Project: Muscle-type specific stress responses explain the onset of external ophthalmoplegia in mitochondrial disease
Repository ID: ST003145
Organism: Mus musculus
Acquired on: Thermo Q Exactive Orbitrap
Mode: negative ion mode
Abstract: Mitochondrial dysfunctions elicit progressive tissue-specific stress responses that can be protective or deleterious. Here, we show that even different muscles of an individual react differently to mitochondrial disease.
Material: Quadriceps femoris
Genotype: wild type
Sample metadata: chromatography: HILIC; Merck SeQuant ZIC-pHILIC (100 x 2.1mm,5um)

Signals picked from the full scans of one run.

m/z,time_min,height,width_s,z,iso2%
127.051,10.19,1.4e6,5,-,-
179.056,10.19,1.3e6,21,-,-
101.025,10.19,1.0e6,15,-,-
316.034,10.19,5.8e5,6,-,-
300.039,10.19,5.5e5,7,-,-
170.016,10.19,3.0e5,8,-,-
431.091,10.21,5.5e6,8,1,7
168.018,10.21,3.6e6,10,-,-
108.013,10.21,7.2e5,9,-,-
119.035,10.21,6.8e5,13,-,-
270.076,10.21,6.2e5,7,-,-
75.009,10.21,4.8e5,19,-,-
202.990,10.21,4.0e5,7,-,-
89.002,10.21,3.4e5,20,-,-
308.033,10.23,1.4e6,7,-,-
174.017,10.23,1.2e6,10,-,-
71.014,10.23,1.1e6,20,-,-
325.125,10.23,9.1e5,8,-,-
276.131,10.23,6.7e5,7,-,-
113.025,10.23,6.0e5,13,-,-
152.535,10.25,5.2e6,9,2,-
127.051,10.25,1.7e6,5,-,-
314.088,10.25,1.1e6,8,-,-
469.047,10.25,9.4e5,7,-,-
272.089,10.25,5.6e5,9,-,-
74.025,10.25,4.5e5,13,-,-
146.059,10.25,4.3e5,7,-,-
153.533,10.25,4.0e5,8,-,-
143.035,10.25,3.1e5,7,-,-
183.018,10.27,2.8e6,8,-,-
613.163,10.27,1.6e6,5,-,-
245.018,10.27,1.1e6,7,-,-
128.035,10.27,1.0e6,10,-,-
129.541,10.27,3.7e5,6,-,-
344.033,10.29,4.7e6,8,1,-
59.014,10.29,3.0e6,133,-,-
60.998,10.29,2.2e6,12,-,-
282.974,10.29,3.0e5,6,-,-
131.046,10.31,5.7e6,8,1,-
263.009,10.31,6.9e5,9,-,-
169.002,10.31,6.7e5,6,-,-
118.958,10.31,5.6e5,10,-,-
188.056,10.31,4.5e5,7,-,-
85.030,10.31,3.2e5,20,-,-
154.915,10.31,2.9e5,7,-,-
119.976,10.31,2.7e5,8,-,-
160.949,10.33,2.6e6,12,-,-
195.051,10.33,1.2e6,13,-,-
255.110,10.33,1.1e6,7,-,-
131.001,10.33,9.2e5,6,-,-
198.905,10.33,6.9e5,9,-,-
145.051,10.33,5.0e5,9,-,-
103.041,10.33,4.3e5,59,-,-
162.948,10.33,2.8e5,7,-,-
116.960,10.35,4.1e6,15,-,-
139.976,10.35,3.7e6,12,-,-
95.986,10.35,2.6e6,12,-,-
161.046,10.35,1.3e6,9,-,-
324.094,10.35,7.1e5,8,-,-
239.115,10.35,6.8e5,15,-,-
72.970,10.35,6.3e5,19,-,-
184.002,10.40,1.2e6,8,-,-
78.959,10.40,7.5e5,12,-,-
363.012,10.40,2.9e5,7,-,-
60.988,10.42,1.9e6,8,-,-
244.059,10.42,6.5e5,10,-,-
110.986,10.44,2.0e6,9,-,-
263.055,10.46,4.5e6,14,1,7
350.114,10.46,1.4e6,13,-,-
96.970,10.46,7.9e5,14,-,-
337.092,10.46,7.0e5,8,-,-
325.056,10.46,6.1e5,15,-,-
410.109,10.46,5.5e5,9,-,-
128.035,10.48,1.3e6,6,-,-
372.153,10.48,9.4e5,8,-,-
286.060,10.48,3.2e5,15,-,-
102.056,10.48,3.2e5,20,-,-
56.276,10.48,3.1e5,8,-,-
226.097,10.50,2.8e6,13,-,-
489.162,10.50,2.1e6,12,1,-
265.310,10.50,2.6e5,10,-,-
181.110,10.52,1.7e6,10,-,-
715.271,10.52,4.9e5,8,-,-
110.072,10.52,4.0e5,10,-,-
115.040,10.52,2.9e5,22,-,-
154.062,10.54,2.3e6,14,-,-
214.049,10.54,2.1e6,10,-,-
130.062,10.54,1.9e6,5,-,-
225.008,10.54,6.0e5,13,-,-
440.155,10.54,5.1e5,7,-,-
101.061,10.54,4.7e5,31,-,-
225.187,10.56,5.7e5,6,-,-
62.013,10.56,4.5e5,48,-,-
213.079,10.58,2.3e5,12,-,-
160.062,10.64,3.9e5,7,-,-
104.036,10.66,7.2e6,8,-,-
567.216,10.66,4.7e5,5,-,-
91.022,10.66,4.2e5,33,-,-
74.025,10.67,6.5e6,5,-,-
61.005,10.67,2.9e6,7,-,-
